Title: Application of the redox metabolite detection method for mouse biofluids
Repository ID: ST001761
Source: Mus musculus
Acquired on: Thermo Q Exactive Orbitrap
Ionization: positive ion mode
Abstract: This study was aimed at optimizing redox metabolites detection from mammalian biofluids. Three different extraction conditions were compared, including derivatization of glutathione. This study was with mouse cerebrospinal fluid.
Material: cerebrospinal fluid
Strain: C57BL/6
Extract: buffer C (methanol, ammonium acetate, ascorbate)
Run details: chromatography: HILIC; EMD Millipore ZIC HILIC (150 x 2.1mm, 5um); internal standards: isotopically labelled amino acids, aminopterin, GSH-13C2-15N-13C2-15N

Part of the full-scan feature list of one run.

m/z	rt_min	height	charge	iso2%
123.080	0.47	2.3e4	-	-
392.167	0.49	3.2e4	-	-
118.068	0.49	2.9e4	-	-
228.268	0.49	2.6e4	-	-
221.074	0.49	2.5e4	-	-
294.263	0.49	2.5e4	-	-
168.123	0.52	2.9e4	-	-
120.044	0.52	2.7e4	-	-
272.258	0.52	2.5e4	-	-
203.143	0.54	2.3e4	-	-
280.162	0.54	2.1e4	-	-
312.228	0.57	2.4e4	-	-
279.180	0.59	2.9e4	-	-
79.021	0.59	2.8e4	-	-
193.159	0.59	2.5e4	-	-
141.051	0.59	2.4e4	-	-
392.373	0.59	2.4e4	-	-
180.110	0.59	2.2e4	-	-
847.754	0.59	2.1e4	-	-
291.252	0.59	2.1e4	-	-
358.979	0.62	3.5e4	-	-
118.086	0.62	2.9e4	-	-
180.159	0.62	2.7e4	-	-
126.128	0.62	2.7e4	-	-
118.065	0.62	2.3e4	-	-
644.509	0.64	2.9e4	-	-
710.627	0.67	3.4e4	-	-
752.513	0.67	3.2e4	-	-
410.186	0.67	2.8e4	-	-
332.999	0.67	2.7e4	-	-
880.825	0.72	3.8e4	-	-
621.438	0.72	3.8e4	-	-
251.070	0.72	3.1e4	-	-
411.179	0.72	3.0e4	-	-
278.247	0.72	2.9e4	-	-
103.955	0.72	2.7e4	-	-
769.708	0.72	2.7e4	-	-
210.181	0.72	2.6e4	-	-
477.324	0.72	2.5e4	-	-
131.118	0.72	2.5e4	-	-
450.369	0.72	2.5e4	-	-
369.351	0.72	2.3e4	-	-
241.154	0.74	3.2e4	-	-
839.785	0.74	3.1e4	-	-
130.154	0.74	2.2e4	-	-
516.391	0.74	2.1e4	-	-
360.311	0.74	2.0e4	-	-
160.120	0.77	2.7e4	-	-
445.120	0.79	3.1e4	-	-
79.021	0.79	2.7e4	-	-
229.086	0.79	2.5e4	-	-
247.226	0.79	2.3e4	-	-
249.206	0.79	2.0e4	-	-
74.102	0.82	5.0e4	-	-
188.129	0.82	3.0e4	-	-
211.169	0.82	2.4e4	-	-
168.138	0.84	2.7e4	-	-
221.074	0.84	2.3e4	-	-
404.235	0.87	2.8e4	-	-
293.174	0.87	2.1e4	-	-
300.201	0.87	2.1e4	-	-
151.012	0.89	2.8e4	-	-
74.060	0.89	2.5e4	-	-
389.397	0.89	2.2e4	-	-
140.118	0.92	2.8e4	-	-
131.085	0.92	2.6e4	-	-
193.002	0.92	2.3e4	-	-
517.389	0.94	3.6e4	-	-
193.122	0.94	3.0e4	-	-
574.494	0.94	3.0e4	-	-
296.242	0.94	2.8e4	-	-
304.899	0.94	2.3e4	-	-
177.112	0.94	2.0e4	-	-
144.065	0.97	3.4e4	-	-
120.044	0.97	2.8e4	-	-
142.086	0.97	2.6e4	-	-
872.767	0.97	2.4e4	-	-
128.071	0.97	1.9e4	-	-
417.376	0.99	3.3e4	-	-
88.112	0.99	2.6e4	-	-
160.120	0.99	2.6e4	-	-
172.141	0.99	2.2e4	-	-
168.123	1.02	3.9e4	-	-
185.117	1.02	2.2e4	-	-
588.446	1.05	3.4e4	-	-
860.767	1.05	3.2e4	-	-
256.175	1.05	2.8e4	-	-
91.054	1.05	2.7e4	-	-
235.180	1.05	2.6e4	-	-
405.299	1.05	2.4e4	-	-
483.408	1.05	2.1e4	-	-
782.720	1.07	4.4e4	-	-
337.296	1.07	4.0e4	-	-
657.584	1.07	3.4e4	-	-
317.149	1.07	3.3e4	-	-
471.105	1.07	2.6e4	-	-
197.154	1.07	2.5e4	-	-
780.705	1.10	3.3e4	-	-
685.615	1.10	3.2e4	-	-
240.142	1.10	2.6e4	-	-
217.107	1.10	2.3e4	-	-
752.513	1.12	3.1e4	-	-
793.709	1.12	2.6e4	-	-
346.310	1.15	2.7e4	-	-
480.233	1.15	2.5e4	-	-
196.126	1.15	2.3e4	-	-
74.080	1.17	6.0e4	-	-
710.627	1.20	3.3e4	-	-
115.075	1.20	2.6e4	-	-
439.381	1.22	2.4e4	-	-
384.310	1.25	2.4e4	-	-
115.964	1.25	2.0e4	-	-
589.448	1.25	1.9e4	-	-
143.082	1.27	2.6e4	-	-
210.181	1.27	2.4e4	-	-
888.799	1.27	2.4e4	-	-
109.101	1.30	2.9e4	-	-
221.074	1.30	1.9e4	-	-
654.565	1.32	3.7e4	-	-
99.055	1.32	2.9e4	-	-
183.101	1.32	2.8e4	-	-
278.247	1.32	2.7e4	-	-
464.143	1.32	2.2e4	-	-
200.201	1.32	2.2e4	-	-
417.040	1.35	4.0e4	-	-
74.103	1.35	3.9e4	-	-
444.308	1.35	3.7e4	-	-
926.813	1.35	3.4e4	-	-
151.012	1.35	2.9e4	-	-
198.112	1.35	2.7e4	-	-
392.167	1.35	2.6e4	-	-
658.509	1.35	2.5e4	-	-
96.044	1.35	2.3e4	-	-
87.092	1.35	2.2e4	-	-
892.829	1.40	3.1e4	-	-
741.678	1.40	2.3e4	-	-
866.811	1.42	3.0e4	-	-
478.388	1.42	2.5e4	-	-
847.754	1.42	2.4e4	-	-
125.107	1.45	2.8e4	-	-
278.268	1.45	2.5e4	-	-
472.363	1.45	2.1e4	-	-
304.205	1.45	2.0e4	-	-
164.067	1.47	3.6e4	-	-
197.154	1.47	2.3e4	-	-
118.086	1.47	2.2e4	-	-
193.002	1.47	1.8e4	-	-
240.142	1.50	3.0e4	-	-
738.658	1.50	2.7e4	-	-
156.991	1.50	2.7e4	-	-
126.055	1.50	2.6e4	-	-
160.120	1.50	2.4e4	-	-
312.228	1.50	2.4e4	-	-
174.112	1.50	1.8e4	-	-
206.067	1.52	3.2e4	-	-
521.439	1.52	2.3e4	-	-
332.005	1.52	2.2e4	-	-
169.086	1.52	1.9e4	-	-
934.873	1.55	2.9e4	-	-
404.236	1.55	2.6e4	-	-
362.210	1.55	2.5e4	-	-
461.272	1.55	2.4e4	-	-
392.373	1.55	2.3e4	-	-
74.080	1.57	4.0e4	-	-
185.117	1.57	3.1e4	-	-
665.465	1.57	3.1e4	-	-
172.141	1.57	2.9e4	-	-
428.337	1.57	2.7e4	-	-
217.107	1.57	2.6e4	-	-
74.103	1.57	2.6e4	-	-
304.899	1.57	2.5e4	-	-
527.434	1.57	2.5e4	-	-
638.570	1.57	2.0e4	-	-
846.752	1.60	3.6e4	-	-
629.553	1.60	2.8e4	-	-
229.086	1.60	2.7e4	-	-
251.070	1.60	2.1e4	-	-
74.060	1.62	2.9e4	-	-
384.310	1.65	2.5e4	-	-
769.708	1.65	2.3e4	-	-
239.128	1.65	2.2e4	-	-
685.615	1.67	3.2e4	-	-
710.627	1.67	2.9e4	-	-
141.051	1.67	2.7e4	-	-
332.999	1.67	2.6e4	-	-
127.112	1.67	2.3e4	-	-
908.856	1.67	2.2e4	-	-
300.201	1.67	2.2e4	-	-
616.477	1.70	3.9e4	-	-
767.693	1.70	2.2e4	-	-
202.922	1.70	2.0e4	-	-
860.767	1.75	2.9e4	-	-
213.232	1.75	2.0e4	-	-
278.247	1.77	2.4e4	-	-
626.534	1.77	2.2e4	-	-
702.211	1.80	5.0e4	-	-
850.249	1.80	3.6e4	-	-
346.310	1.80	3.5e4	-	-
445.119	1.80	3.2e4	-	-
203.143	1.80	1.8e4	-	-
